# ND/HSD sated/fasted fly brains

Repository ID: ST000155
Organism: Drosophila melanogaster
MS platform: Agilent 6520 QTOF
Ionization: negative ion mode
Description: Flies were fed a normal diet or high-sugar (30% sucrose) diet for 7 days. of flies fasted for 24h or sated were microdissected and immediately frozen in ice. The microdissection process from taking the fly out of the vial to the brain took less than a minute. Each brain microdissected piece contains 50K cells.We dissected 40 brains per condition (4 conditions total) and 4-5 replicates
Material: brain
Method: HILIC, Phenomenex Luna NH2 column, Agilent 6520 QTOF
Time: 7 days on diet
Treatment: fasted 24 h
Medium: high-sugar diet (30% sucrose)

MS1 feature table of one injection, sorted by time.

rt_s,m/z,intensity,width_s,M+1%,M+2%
7,150.938,8.2e2,18,-,-
10,271.082,6.6e2,10,-,-
13,259.922,7.9e2,25,-,-
14,534.807,8.8e2,71,-,-
15,249.026,1.2e3,18,-,-
18,212.913,6.9e2,8,-,-
19,193.054,1.4e3,60,-,-
19,209.066,8.6e2,10,-,-
19,414.869,7.5e2,17,-,-
20,134.971,8.9e2,26,-,-
20,114.927,6.9e2,10,-,-
20,263.040,6.4e2,5,-,-
22,150.935,1.1e3,22,-,-
22,196.905,6.7e2,14,-,-
23,247.048,1.4e3,19,-,-
24,152.932,8.3e2,34,-,-
24,330.917,6.8e2,10,-,-
25,209.933,6.4e2,43,-,-
27,180.991,6.2e2,16,-,-
29,119.974,7.6e2,11,-,-
29,227.200,6.7e2,27,-,-
30,398.860,9.1e2,21,-,-
30,209.070,7.7e2,11,-,-
33,476.841,7.8e2,68,-,-
33,518.848,7.6e2,52,-,-
34,380.904,8.6e2,45,-,-
34,417.076,7.5e2,16,-,-
36,958.972,1.2e3,71,22,-
36,352.856,1.1e3,25,-,-
36,212.914,1.0e3,13,-,-
37,186.975,1.0e3,7,-,-
37,318.885,7.2e2,34,-,-
38,354.855,6.9e2,29,-,-
39,177.038,1.1e3,11,-,-
40,259.922,7.6e2,12,-,-
41,249.026,1.4e3,8,-,-
41,412.825,7.2e2,9,-,-
41,135.971,7.0e2,39,-,-
41,261.055,6.8e2,6,-,-
41,908.054,6.3e2,23,-,-
43,214.916,8.8e2,8,-,-
43,235.184,7.9e2,6,-,-
45,134.972,8.9e2,80,-,-
45,137.937,6.3e2,30,-,-
47,338.896,1.5e3,52,-,-
49,254.906,7.7e2,24,-,-
49,259.920,7.1e2,25,-,-
50,352.858,9.0e2,15,-,-
50,94.982,7.8e2,19,-,-
51,129.093,8.5e2,28,-,-
51,293.888,6.3e2,31,-,-
52,212.910,9.7e2,7,-,-
52,176.985,9.1e2,8,-,-
53,314.902,6.8e2,36,-,-
54,227.201,6.9e2,21,-,-
55,186.973,1.1e3,35,-,-
57,380.904,8.9e2,9,-,-
57,475.837,7.8e2,18,-,-
57,138.019,6.6e2,51,-,-
58,475.844,8.0e2,8,-,-
58,440.869,6.4e2,18,47,-
59,177.041,1.1e3,8,-,-
60,174.062,6.9e2,6,-,-
60,212.076,6.6e2,24,-,-
61,709.944,6.5e2,36,-,-
62,257.924,1.2e3,43,-,-
62,414.871,8.2e2,33,-,-
62,807.992,7.1e2,66,-,-
63,285.049,9.2e2,7,-,-
63,352.854,9.0e2,42,-,-
63,398.863,8.2e2,45,-,-
64,270.878,1.6e3,11,-,-
65,456.830,9.3e2,26,-,-
65,209.068,9.2e2,68,-,-
66,260.920,7.1e2,28,-,-
67,261.060,9.0e2,11,-,-
67,253.020,8.5e2,35,-,-
68,314.906,7.5e2,10,-,-
71,330.912,7.5e2,24,-,-
72,395.862,8.0e2,9,-,-
72,261.056,7.3e2,29,-,-
73,212.914,8.4e2,22,-,-
73,116.997,6.8e2,31,-,-
74,150.933,7.5e2,11,-,-
74,318.887,7.4e2,32,-,-
75,314.899,7.1e2,17,-,-
76,233.923,1.4e3,25,-,-
77,259.920,8.5e2,19,-,-
77,212.072,7.9e2,22,-,-
77,475.841,6.7e2,20,-,-
78,288.910,1.4e3,18,-,-
78,440.866,7.1e2,4,-,-
80,254.904,7.7e2,20,-,-
80,794.011,7.2e2,54,-,-
80,473.843,6.5e2,28,-,-
81,156.946,1.6e3,27,-,-
81,397.863,1.1e3,66,-,-
82,168.961,6.8e2,15,-,-
84,214.912,9.1e2,49,-,-
84,356.992,6.3e2,11,-,-
